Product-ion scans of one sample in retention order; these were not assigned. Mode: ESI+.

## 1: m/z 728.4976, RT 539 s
117.0931 11
175.1325 11
233.1768 5
255.1524 4
331.2073 4
389.2450 4
487.3245 3
505.3474 4
545.3668 3
728.4971 100

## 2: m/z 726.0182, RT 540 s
117.0913 100
175.1324 97
176.1352 29
186.1272 25
233.1756 39
313.1953 38
331.2094 43
371.2414 36
447.2947 30
505.3405 27

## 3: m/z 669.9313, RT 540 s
87.0468 14
341.1911 6
417.2482 5
591.3741 6
617.9118 6
622.0297 9
646.4293 17
646.9269 19
647.4291 7
669.9301 100

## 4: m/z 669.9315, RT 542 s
87.0465 19
203.1284 25
311.2911 15
417.2435 17
534.3565 21
622.0306 33
646.4216 30
646.9264 28
647.4233 17
669.9280 100

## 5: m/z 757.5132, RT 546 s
115.0742 3
117.0942 10
175.1310 6
186.1219 13
195.0019 9
233.1739 10
313.1907 4
389.2567 3
565.5162 6
757.5123 100

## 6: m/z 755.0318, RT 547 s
117.0895 100
118.0959 25
157.1171 26
175.1324 84
215.1470 29
233.1737 44
291.2102 48
505.3271 32
565.5082 24
566.5134 26

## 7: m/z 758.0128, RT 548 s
117.0909 12
157.1227 8
186.1193 7
195.0019 20
215.1431 7
233.1727 11
545.3619 7
565.5135 9
756.5045 13
758.0140 100

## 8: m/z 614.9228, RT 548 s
87.0474 43
99.0814 37
157.1199 87
190.8956 41
312.1960 41
312.6914 41
371.2339 47
411.2639 45
565.8793 37
594.3898 100

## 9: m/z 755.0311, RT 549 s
99.0782 45
117.0889 100
175.1320 66
190.9000 79
195.0018 79
196.8598 47
203.1287 60
313.1949 46
487.3170 49
561.3562 46

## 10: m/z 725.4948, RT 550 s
87.0446 100
175.1316 29
200.1187 26
203.1283 44
233.1713 28
261.1700 24
417.2449 29
704.4711 43
704.9636 43
705.4661 31

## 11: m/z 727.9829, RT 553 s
87.0469 22
203.1312 5
204.1367 5
417.2575 5
457.2870 4
475.2960 5
621.4275 4
704.4790 10
704.9750 11
727.9822 100

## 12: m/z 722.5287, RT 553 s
87.0474 100
88.0515 33
117.0931 54
145.0897 28
157.1223 27
175.1331 28
203.1301 37
215.1528 27
261.1721 32
417.2555 23

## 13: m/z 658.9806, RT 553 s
89.0622 30
99.0826 24
148.9874 25
157.1234 100
201.0626 22
245.1163 24
371.2434 28
528.3620 27
640.4368 26
656.9221 26

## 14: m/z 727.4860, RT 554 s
87.0467 13
103.0824 7
157.1251 8
177.1288 10
203.1249 13
704.4789 20
704.9778 7
707.4692 7
725.8391 11
727.4849 100

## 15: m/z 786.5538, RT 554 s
87.0481 5
117.0938 10
118.1010 5
175.1374 8
186.1277 7
195.0058 7
233.1809 8
371.2440 4
389.2577 5
786.5535 100

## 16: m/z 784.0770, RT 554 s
115.0771 25
117.0938 94
175.1386 100
186.1304 35
233.1817 59
244.1694 26
331.2111 24
371.2460 30
487.3333 34
545.3726 25

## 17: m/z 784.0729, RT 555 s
115.0788 63
117.0935 88
175.1362 100
186.1245 54
203.1315 50
233.1778 78
291.2216 54
313.2030 40
445.2827 37
781.5319 45

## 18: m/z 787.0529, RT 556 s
115.0793 6
117.0934 31
175.1324 15
195.0042 7
233.1780 10
291.2242 7
389.2579 6
445.2796 5
785.5424 11
787.0533 100

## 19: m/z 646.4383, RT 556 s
107.9716 16
117.0966 18
133.0912 16
140.9061 27
237.0760 18
368.9836 18
385.2390 17
623.4380 49
643.4495 21
646.4375 100

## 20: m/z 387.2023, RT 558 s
165.1737 11
184.8889 18
219.1212 10
283.1524 10
299.1483 11
341.1961 27
343.2031 14
350.1580 13
385.2590 27
387.2051 100

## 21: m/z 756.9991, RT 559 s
87.0452 26
195.0048 10
203.1277 7
261.1704 8
475.2969 5
533.3354 5
565.5206 5
704.9674 8
733.9968 6
757.0005 100

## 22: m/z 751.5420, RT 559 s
87.0471 100
107.9655 16
117.0927 42
145.0834 18
203.1284 44
233.1763 24
261.1660 26
417.2561 21
533.3184 20
748.4815 19

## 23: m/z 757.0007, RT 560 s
87.0480 17
117.0946 11
195.0051 35
261.1741 12
341.1945 16
533.3369 15
733.4708 17
733.5128 16
733.9965 12
757.0003 100

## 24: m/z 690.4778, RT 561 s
117.0946 9
157.1221 15
184.8906 9
215.1730 8
217.0657 9
233.1786 9
314.1926 9
355.9956 10
686.4482 12
690.4783 100

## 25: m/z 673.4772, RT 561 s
87.0482 38
99.0832 38
117.0928 62
157.1232 100
284.8224 47
340.7760 39
354.2386 38
429.2904 67
652.4464 52
669.9319 83

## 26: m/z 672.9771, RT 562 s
117.0926 50
157.1240 100
177.1245 42
411.2821 45
431.2863 48
646.9373 41
652.9559 68
669.4641 48
669.9325 91
670.9761 75

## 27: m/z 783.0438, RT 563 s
87.0471 100
117.0925 24
145.0866 33
200.1232 19
203.1296 72
233.1774 21
261.1727 31
417.2496 33
762.5184 19
763.0198 24

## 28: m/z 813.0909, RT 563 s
117.0927 67
157.1017 63
175.1342 100
186.1236 62
231.1609 47
233.1740 66
291.2185 90
313.1957 75
447.2906 50
487.3414 42

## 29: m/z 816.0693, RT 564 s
117.0919 22
175.1358 27
186.1243 12
215.1444 12
233.1798 20
255.1632 12
331.2094 10
389.2605 11
814.5518 24
816.0697 100

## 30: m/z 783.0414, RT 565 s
87.0465 100
117.0932 44
145.0891 33
200.1208 34
203.1303 59
233.1734 28
261.1728 35
417.2522 34
475.2906 24
763.0178 28

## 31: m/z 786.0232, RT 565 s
87.0468 32
145.0877 10
203.1314 12
204.1326 7
261.1693 6
291.2176 6
417.2611 6
762.5253 8
763.0295 12
786.0221 100

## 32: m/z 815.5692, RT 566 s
117.0919 25
154.9910 10
157.1041 11
175.1322 14
186.1269 11
214.1382 11
243.2978 11
387.2448 12
757.5455 11
815.5698 100

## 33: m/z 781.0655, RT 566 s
87.0469 100
117.0919 37
145.0903 51
175.1376 47
200.1228 43
203.1306 97
261.1759 52
417.2500 48
573.3637 35
763.0049 37

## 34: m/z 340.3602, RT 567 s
88.0785 5
116.1127 5
121.0841 5
127.8297 5
135.1231 5
212.1444 5
280.0902 5
296.3329 10
338.2859 13
340.3596 100

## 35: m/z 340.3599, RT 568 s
86.1039 13
102.0968 10
110.0724 10
110.1370 11
116.1224 11
138.0902 10
235.0283 11
259.0775 11
297.3375 11
340.3608 100

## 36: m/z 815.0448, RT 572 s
87.0460 12
117.0948 7
203.1298 9
229.1416 7
341.1976 7
475.2932 9
573.3627 6
708.4680 6
792.0461 8
815.0455 100

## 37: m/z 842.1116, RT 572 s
115.0808 27
117.0927 100
175.1338 56
186.1300 51
216.9283 20
233.1775 33
234.1768 22
255.1625 42
291.2346 32
389.2586 26

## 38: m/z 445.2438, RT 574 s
160.0580 13
190.9787 12
246.0310 13
300.1012 13
341.2040 22
357.1898 12
399.2383 29
400.2427 20
443.3388 61
445.2438 100

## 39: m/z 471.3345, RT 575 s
106.0510 11
162.9124 10
183.0839 10
208.9797 12
217.1272 11
218.0508 12
284.8140 12
357.1555 10
469.3261 15
471.3321 100

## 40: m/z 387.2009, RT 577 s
107.0626 11
110.0993 11
125.0977 11
140.1132 12
205.0554 13
221.0907 10
283.1573 11
341.1959 28
385.2587 23
387.2034 100

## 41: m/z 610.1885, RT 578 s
149.0471 17
167.0566 24
239.0963 45
266.9984 17
285.0117 73
299.0640 45
355.0721 100
356.0724 38
357.0690 20
418.9974 26

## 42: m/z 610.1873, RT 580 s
149.0452 26
221.0864 26
239.0956 62
281.0526 22
285.0114 53
286.0113 21
299.0626 62
300.0615 22
355.0710 100
356.0720 35

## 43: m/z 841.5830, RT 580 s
87.0459 100
117.0915 50
200.1224 46
203.1303 50
233.1735 42
261.1708 38
319.2136 45
417.2453 31
418.2527 33
473.2773 35

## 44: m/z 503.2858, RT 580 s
138.9085 8
179.1110 8
215.1248 8
218.9761 8
242.2810 8
457.2732 14
458.9883 8
501.3406 11
501.3757 11
503.2856 100

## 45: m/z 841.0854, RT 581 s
87.0470 61
117.0919 52
203.1325 100
261.1754 50
319.2109 52
399.2398 73
417.2565 77
475.2890 54
533.3286 67
823.5423 48

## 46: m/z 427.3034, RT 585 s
129.0277 8
190.9807 8
215.1771 9
222.9711 9
240.1535 8
256.8159 8
281.1115 8
287.1665 10
341.7078 10
427.3037 100

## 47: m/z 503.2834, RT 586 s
124.0789 10
152.9846 10
286.8127 9
309.0925 9
400.2456 9
455.2347 10
457.2793 46
457.3665 14
501.3415 9
503.2845 100

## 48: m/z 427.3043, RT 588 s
156.1083 11
181.9527 9
184.8861 16
198.8624 11
200.0781 11
204.0665 11
349.9812 9
368.6552 10
425.2843 14
427.3041 100

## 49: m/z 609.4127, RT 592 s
90.9767 20
175.1337 18
176.0673 21
208.8895 19
299.3063 23
371.2339 19
389.2440 20
415.0451 18
447.2885 24
609.4111 100

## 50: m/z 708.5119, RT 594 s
439.2042 13
495.2663 70
496.2715 27
551.3297 87
552.3324 43
607.3927 100
608.3943 31
663.4550 76
664.4568 40
665.4585 9

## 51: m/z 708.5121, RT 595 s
439.2044 20
495.2679 100
496.2688 25
551.3292 96
552.3317 48
607.3920 98
608.3932 46
663.4547 60
664.4583 38
665.4592 9

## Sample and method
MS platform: maxis
Preparation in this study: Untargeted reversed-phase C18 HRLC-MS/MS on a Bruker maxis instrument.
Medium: RPMI
Run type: medium control
Dataset: UCSD U01 iARM Preliminary Metabolomics Untargeted RP-C18
MassIVE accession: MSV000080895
